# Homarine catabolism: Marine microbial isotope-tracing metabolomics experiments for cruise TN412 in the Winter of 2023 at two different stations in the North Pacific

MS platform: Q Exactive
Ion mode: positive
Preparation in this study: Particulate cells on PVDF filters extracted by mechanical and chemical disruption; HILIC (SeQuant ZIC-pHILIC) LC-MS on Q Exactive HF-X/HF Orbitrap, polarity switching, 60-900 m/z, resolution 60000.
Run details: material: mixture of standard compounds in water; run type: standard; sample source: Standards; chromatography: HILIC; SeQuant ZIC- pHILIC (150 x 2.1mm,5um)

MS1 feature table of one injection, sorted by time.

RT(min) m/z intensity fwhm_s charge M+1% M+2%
10.34 183.161 5.0e4 10 - - -
10.34 221.024 4.4e4 18 - - -
10.34 96.958 4.4e4 58 - - -
10.35 163.110 1.7e5 10 - - -
10.35 88.113 6.9e4 131 - - -
10.35 261.030 5.2e4 13 - - -
10.35 161.096 5.2e4 131 - - -
10.35 227.155 4.8e4 12 - - -
10.37 306.118 1.6e5 19 - - -
10.37 101.060 8.6e4 11 - - -
10.37 150.027 3.9e4 25 - - -
10.38 102.092 3.4e5 18 - - -
10.38 228.015 8.8e4 12 - - -
10.38 213.094 7.3e4 14 - - -
10.38 164.120 6.7e4 7 - - -
10.38 103.051 6.0e4 11 - - -
10.38 140.082 5.5e4 10 - - -
10.38 97.040 4.2e4 19 - - -
10.40 130.159 6.0e4 15 - - -
10.40 110.097 5.0e4 25 - - -
10.40 259.008 4.9e4 6 - - -
10.43 140.004 2.0e5 57 - - -
10.43 102.055 1.7e5 12 - - -
10.43 75.027 9.1e4 10 - - -
10.45 188.035 1.3e5 7 - - -
10.45 60.082 6.4e4 17 - - -
10.45 210.058 6.3e4 17 - - -
10.45 132.102 5.0e4 19 - - -
10.45 123.979 4.2e4 16 - - -
10.46 229.049 2.2e5 10 - - -
10.46 147.115 1.7e5 10 - - -
10.46 116.107 7.1e4 32 - - -
10.46 304.150 6.6e4 13 - - -
10.46 250.051 3.5e4 14 - - -
10.46 163.075 3.3e4 22 - - -
10.48 74.024 1.1e5 12 - - -
10.48 95.050 1.0e5 28 - - -
10.48 324.166 7.9e4 6 - - -
10.48 282.155 6.2e4 8 - - -
10.48 211.058 5.4e4 5 - - -
10.49 266.160 3.0e5 12 1 18 -
10.49 122.081 2.9e5 8 - - -
10.49 171.065 1.8e5 9 - - -
10.49 221.102 1.7e5 10 - - -
10.49 112.051 4.7e4 11 - - -
10.51 103.039 1.8e5 13 - - -
10.51 100.113 8.8e4 103 - - -
10.51 195.975 7.6e4 23 - - -
10.51 128.071 6.6e4 10 - - -
10.51 60.058 4.4e4 6 - - -
10.52 113.110 1.1e5 18 - - -
10.52 187.144 3.5e4 6 - - -
10.54 244.088 4.2e4 6 - - -
10.54 228.233 3.9e4 19 - - -
10.55 94.547 7.2e4 14 - - -
10.55 198.185 5.8e4 19 - - -
10.55 93.041 3.7e4 9 - - -
10.57 64.017 3.9e4 43 - - -
10.57 83.038 3.9e4 5 - - -
10.58 407.111 6.7e4 15 - - -
10.58 280.038 6.1e4 13 - - -
10.58 193.134 5.0e4 5 - - -
10.58 142.086 4.6e4 16 - - -
10.58 221.013 3.6e4 10 - - -
10.60 596.217 2.4e5 13 - - -
10.60 240.058 1.6e5 10 - - -
10.60 222.047 9.4e4 9 - - -
10.60 73.533 6.2e4 23 - - -
10.60 159.031 4.7e4 11 - - -
10.60 279.159 3.7e4 22 - - -
10.61 407.098 1.5e5 16 1 31 -
10.61 263.074 5.1e4 8 - - -
10.61 216.095 4.7e4 71 - - -
10.61 223.097 4.3e4 17 - - -
10.61 110.097 4.0e4 20 - - -
10.61 159.016 3.6e4 19 - - -
10.63 383.218 3.9e4 10 - - -
10.63 158.154 3.3e4 14 - - -
10.63 238.025 3.1e4 7 - - -
10.64 136.062 2.9e5 18 - - -
10.64 597.219 5.9e4 11 - - -
10.64 336.326 4.0e4 55 - - -
10.64 95.019 3.0e4 13 - - -
10.66 211.094 3.1e5 10 - - -
10.66 88.022 9.8e4 15 - - -
10.66 244.118 6.0e4 32 - - -
10.66 165.058 4.8e4 10 - - -
10.66 693.163 3.3e4 12 - - -
10.67 229.105 1.3e5 10 - - -
10.67 635.110 8.9e4 16 - - -
10.67 120.973 5.3e4 28 - - -
10.69 101.071 3.0e5 4 - - -
10.69 140.082 2.8e5 4 - - -
10.69 110.072 2.7e5 4 - - -
10.69 137.082 2.5e5 6 - - -
10.69 97.077 2.4e5 4 - - -
10.69 102.067 2.3e5 5 - - -
10.69 84.056 2.3e5 4 - - -
10.69 122.072 2.0e5 4 - - -
10.69 123.067 1.8e5 5 - - -
10.69 151.098 1.6e5 4 - - -
10.69 179.093 1.5e5 3 - - -
10.69 126.066 1.5e5 4 - - -
10.69 114.066 1.3e5 6 - - -
10.69 136.087 1.3e5 6 - - -
10.69 202.119 1.2e5 6 - - -
10.69 117.066 1.2e5 4 - - -
10.69 141.066 1.1e5 6 - - -
10.69 99.067 1.1e5 5 - - -
10.69 154.098 1.1e5 4 - - -
10.69 89.072 1.1e5 4 - - -
10.69 156.077 1.0e5 5 - - -
10.69 163.098 9.5e4 6 - - -
10.69 175.098 8.8e4 5 - - -
10.69 170.093 8.7e4 6 - - -
10.69 152.082 8.7e4 6 - - -
10.69 100.040 8.6e4 4 - - -
10.69 164.093 8.4e4 7 - - -
10.69 155.093 8.4e4 5 - - -
10.69 87.092 8.2e4 6 - - -
10.69 108.056 8.2e4 4 - - -
10.69 155.082 8.2e4 5 - - -
10.69 138.066 7.7e4 10 - - -
10.69 149.082 7.5e4 6 - - -
10.69 232.155 7.2e4 6 - - -
10.69 142.061 6.7e4 4 - - -
10.69 100.051 6.5e4 13 - - -
10.69 167.093 6.1e4 3 - - -
10.69 115.087 6.0e4 6 - - -
10.69 166.098 6.0e4 7 - - -
10.69 195.088 5.6e4 13 - - -
10.69 165.114 5.4e4 5 - - -
10.69 111.092 5.4e4 12 - - -
10.69 127.087 5.2e4 27 - - -
10.69 121.032 5.1e4 7 - - -
10.69 236.113 5.0e4 16 - - -
10.69 204.124 5.0e4 8 - - -
10.69 157.097 5.0e4 10 - - -
10.69 126.103 4.9e4 7 - - -
10.69 101.035 4.9e4 13 - - -
10.69 109.076 4.8e4 12 - - -
10.69 129.066 4.6e4 36 - - -
10.69 233.112 4.0e4 16 - - -
10.69 173.082 4.0e4 10 - - -
10.69 205.109 3.9e4 8 - - -
10.69 117.103 3.9e4 9 - - -
10.72 95.050 8.8e4 9 - - -
10.72 109.102 3.4e4 17 - - -
10.73 60.058 3.9e4 11 - - -
10.73 125.108 3.3e4 14 - - -
10.73 293.124 3.2e4 12 - - -
10.73 111.805 3.0e4 18 - - -
10.76 236.954 3.5e4 8 - - -
10.76 91.042 3.2e4 51 - - -
10.76 115.095 3.1e4 21 - - -
10.78 123.067 1.1e5 5 - - -
10.80 162.985 4.4e4 52 - - -
10.81 154.948 4.9e4 21 - - -
10.81 214.972 3.0e4 10 - - -
10.83 259.008 5.5e4 58 - - -
10.83 83.537 5.3e4 17 - - -
10.83 173.993 4.4e4 13 - - -
10.83 93.041 4.1e4 57 - - -
10.83 221.024 4.0e4 12 - - -
10.84 124.004 5.1e4 28 - - -
10.86 137.984 3.6e4 7 - - -
10.87 95.050 8.7e4 10 - - -
10.87 257.267 3.3e4 17 - - -
10.89 306.119 1.7e5 9 - - -
10.89 146.118 1.4e5 5 - - -
10.89 94.546 1.1e5 25 - - -
10.89 225.072 8.3e4 8 - - -
10.89 131.034 5.0e4 5 - - -
10.89 412.057 4.1e4 9 - - -
10.89 161.542 3.6e4 8 - - -
10.89 112.062 3.5e4 11 - - -
10.90 163.073 2.0e5 9 - - -
10.90 70.066 1.1e5 18 - - -
10.90 90.056 4.8e4 15 - - -
10.90 141.005 4.8e4 14 - - -
10.90 184.058 4.0e4 7 - - -
10.92 88.051 4.6e4 70 - - -
10.92 243.083 4.3e4 6 - - -
10.92 162.613 4.1e4 6 - - -
10.92 83.018 3.8e4 19 - - -
10.92 112.051 3.7e4 7 - - -
10.93 165.051 9.0e4 22 - - -
10.93 353.936 4.6e4 58 - - -
10.93 185.092 3.8e4 8 - - -
10.93 167.068 3.5e4 29 - - -
10.95 85.029 9.1e4 14 - - -
10.95 192.087 3.1e4 14 - - -
10.96 140.004 1.7e5 11 - - -
10.96 134.081 4.1e4 11 - - -
10.96 430.068 4.0e4 9 - - -
10.96 83.039 3.3e4 5 - - -
10.98 234.077 2.4e5 13 - - -
10.98 202.069 2.4e5 12 - - -
10.98 96.045 9.8e4 16 - - -
10.98 126.055 9.6e4 16 - - -
10.98 348.039 7.6e4 10 - - -
10.98 114.055 6.5e4 16 - - -
10.98 245.051 6.3e4 5 - - -
10.98 72.045 5.6e4 17 - - -
10.98 431.103 4.4e4 7 - - -
10.98 84.064 4.0e4 10 - - -
10.98 219.048 3.0e4 32 - - -
10.99 250.129 3.3e5 10 1 13 -
10.99 243.027 1.2e5 7 - - -
10.99 73.029 9.9e4 12 - - -
10.99 284.044 8.6e4 11 - - -
10.99 438.141 7.4e4 7 - - -
10.99 142.035 5.5e4 19 - - -
10.99 393.063 4.9e4 8 - - -
10.99 199.169 4.8e4 35 - - -
10.99 384.150 4.5e4 5 - - -
10.99 97.029 4.2e4 9 - - -
10.99 278.160 3.9e4 5 - - -
10.99 383.218 3.5e4 33 - - -
11.01 128.071 8.8e4 12 - - -
11.01 391.175 6.3e4 10 - - -
11.01 266.124 5.5e4 9 - - -
11.01 236.073 3.7e4 8 - - -
11.01 118.123 3.6e4 14 - - -
11.01 215.164 3.6e4 6 - - -
11.02 105.055 2.8e5 12 - - -
11.02 290.049 1.1e5 11 - - -
11.02 113.110 1.0e5 17 - - -
11.02 349.073 9.7e4 7 1 25 -
11.02 313.176 4.0e4 22 - - -
11.02 95.019 3.6e4 18 - - -
11.04 236.113 9.3e4 9 - - -
11.04 308.134 5.3e4 6 - - -
11.04 60.058 5.1e4 24 - - -
11.04 187.060 4.9e4 9 - - -
11.04 177.055 4.1e4 23 - - -
11.04 141.005 3.9e4 6 - - -
11.06 112.087 2.8e5 4 - - -
11.06 140.082 1.5e5 5 - - -
11.06 101.071 1.3e5 4 - - -
11.06 97.077 1.2e5 4 - - -
11.06 201.076 8.7e4 14 - - -
11.06 151.098 8.3e4 5 - - -
11.06 204.054 7.0e4 21 - - -
11.06 162.113 6.5e4 3 - - -
11.06 219.087 5.6e4 15 - - -
11.06 91.543 4.2e4 6 - - -
11.06 111.092 3.8e4 6 - - -
11.06 365.051 3.5e4 9 - - -
11.06 100.051 3.4e4 6 - - -
11.06 115.087 3.0e4 8 - - -
11.07 137.082 1.2e5 6 - - -
11.07 123.067 1.1e5 5 - - -
11.07 126.066 7.9e4 6 - - -
11.07 208.118 7.7e4 12 - - -
11.07 99.067 5.3e4 6 - - -
11.07 241.068 4.3e4 10 - - -
11.07 104.107 4.1e4 6 - - -
11.09 173.081 6.3e4 10 - - -
11.09 213.074 6.1e4 8 - - -
11.09 290.269 3.2e4 20 - - -
11.09 140.107 3.2e4 29 - - -
11.10 176.092 8.1e4 15 - - -
11.10 73.066 4.9e4 16 - - -
11.10 241.004 3.3e4 12 - - -
11.10 164.136 3.0e4 14 - - -
11.10 97.040 3.0e4 21 - - -
11.12 258.110 2.6e5 12 - - -
11.12 191.092 1.7e5 12 - - -
11.12 370.046 5.6e4 9 - - -
11.13 183.062 4.5e4 17 - - -
11.15 82.066 3.1e4 8 - - -
11.16 113.110 9.3e4 8 - - -
11.16 180.062 6.9e4 10 - - -
11.16 264.068 3.9e4 11 - - -
11.16 392.288 3.7e4 25 - - -
11.16 284.988 3.5e4 26 - - -
11.16 157.097 3.0e4 21 - - -
11.19 95.050 9.7e4 14 - - -
11.21 257.267 3.2e4 33 - - -
11.22 236.953 3.0e4 18 - - -
11.24 143.049 2.4e5 94 - - -
11.24 94.546 1.0e5 9 - - -
11.24 232.984 3.2e4 23 - - -
11.24 226.053 3.2e4 29 - - -
11.24 213.076 3.1e4 13 - - -
11.25 99.532 4.3e4 16 - - -
11.27 73.077 2.8e5 5 - - -
11.27 84.045 1.6e5 10 - - -
11.27 140.082 1.0e5 4 - - -
11.27 117.066 6.8e4 8 - - -
11.27 102.067 6.3e4 7 - - -
11.27 124.051 3.9e4 7 - - -
11.27 141.114 3.6e4 7 - - -
11.27 87.092 3.5e4 30 - - -
11.27 120.973 3.5e4 27 - - -
11.29 112.087 2.1e5 5 - - -
11.29 262.129 1.2e5 5 - - -
11.29 137.082 1.1e5 5 - - -
11.29 97.077 1.0e5 5 - - -
11.29 123.067 8.7e4 5 - - -
11.29 145.061 5.7e4 16 - - -
11.29 99.067 4.2e4 7 - - -
11.29 158.154 3.8e4 33 - - -
11.29 198.009 3.5e4 47 - - -
11.29 109.076 3.2e4 5 - - -
11.30 60.058 4.4e4 7 - - -
11.30 400.244 3.4e4 22 - - -
11.32 315.104 3.7e4 12 - - -
11.32 279.159 3.5e4 36 - - -
11.33 220.064 3.2e5 11 1 11 -
11.33 112.051 3.8e4 14 - - -
11.33 149.117 3.1e4 33 - - -
11.35 96.958 5.1e4 20 - - -
11.35 167.068 4.3e4 9 - - -
11.35 223.987 4.1e4 27 - - -
11.37 113.060 7.7e4 17 - - -
11.37 235.101 6.7e4 14 - - -
11.37 160.013 5.5e4 59 - - -
11.37 132.966 3.8e4 40 - - -
11.37 242.020 3.2e4 15 - - -
11.37 82.066 3.1e4 15 - - -
11.38 140.004 2.3e5 19 - - -
11.38 368.098 5.5e4 25 - - -
11.38 71.050 4.6e4 15 - - -
11.38 212.938 3.5e4 29 - - -
11.38 352.980 3.4e4 20 - - -
11.38 213.972 3.4e4 11 - - -
11.38 111.117 3.2e4 13 - - -
11.38 226.180 3.1e4 8 - - -
11.38 116.989 3.0e4 13 - - -
11.40 94.546 1.2e5 23 - - -
11.40 216.006 5.6e4 24 - - -
11.40 216.095 4.1e4 14 - - -
11.40 233.981 3.7e4 17 - - -
11.41 95.050 9.2e4 7 - - -
11.41 199.006 5.0e4 17 - - -
11.41 396.970 3.9e4 24 - - -
11.43 73.077 2.8e5 4 - - -
11.43 262.129 2.7e5 5 - - -
11.43 97.077 2.0e5 5 - - -
11.43 95.061 2.0e5 27 - - -
11.43 137.082 2.0e5 6 - - -
11.43 122.072 1.7e5 5 - - -
11.43 140.082 1.6e5 6 - - -
11.43 123.067 1.6e5 4 - - -
11.43 149.082 1.2e5 4 - - -
11.43 237.987 1.2e5 35 - - -
11.43 151.098 1.1e5 7 - - -
11.43 162.113 1.1e5 7 - - -
11.43 136.087 1.0e5 7 - - -
11.43 206.104 7.9e4 6 - - -
11.43 126.066 7.5e4 5 - - -
11.43 138.066 6.1e4 7 - - -
11.43 166.098 5.5e4 4 - - -
11.43 142.061 5.3e4 21 - - -
11.43 111.092 5.3e4 7 - - -
11.43 109.076 4.8e4 6 - - -
11.43 127.087 3.6e4 13 - - -
11.43 414.981 3.5e4 23 - - -
11.43 253.965 3.5e4 17 - - -
11.43 103.039 3.4e4 17 - - -
11.45 113.110 1.1e5 22 - - -
11.45 99.045 8.1e4 16 - - -
11.45 156.983 6.8e4 20 - - -
11.45 154.948 4.3e4 21 - - -
11.45 171.960 3.6e4 37 - - -
11.45 196.089 3.5e4 17 - - -
11.45 109.102 3.0e4 36 - - -
11.46 93.045 1.2e5 17 - - -
11.46 114.066 8.2e4 6 - - -
11.46 220.133 5.5e4 39 - - -
11.46 219.073 4.5e4 15 - - -
11.46 221.024 3.8e4 19 - - -
11.46 115.095 3.2e4 31 - - -
11.48 143.011 3.7e4 37 - - -
11.49 340.036 8.7e4 12 - - -
11.49 180.073 7.0e4 9 - - -
11.49 252.068 4.9e4 8 - - -
11.49 234.185 3.6e4 16 - - -
11.49 253.023 3.2e4 7 - - -
11.51 91.059 8.2e4 13 - - -
11.52 194.078 1.1e5 8 - - -
11.52 95.050 9.0e4 6 - - -
11.52 157.074 7.8e4 17 - - -
11.52 324.077 4.6e4 16 - - -
11.54 203.115 3.2e5 12 2 18 -
11.54 382.046 7.4e4 7 - - -
11.54 205.071 4.4e4 6 - - -
11.55 68.050 2.1e5 10 - - -
11.55 114.055 1.9e5 11 - - -
11.55 236.088 1.0e5 10 - - -
11.55 187.060 9.8e4 9 - - -
11.57 167.068 4.5e4 6 - - -
11.57 101.035 3.5e4 12 - - -
11.58 283.078 2.6e5 11 1 18 -
11.58 222.097 6.4e4 12 - - -
11.58 202.071 5.7e4 7 - - -
11.58 125.000 4.9e4 11 - - -
11.58 85.029 4.8e4 10 - - -
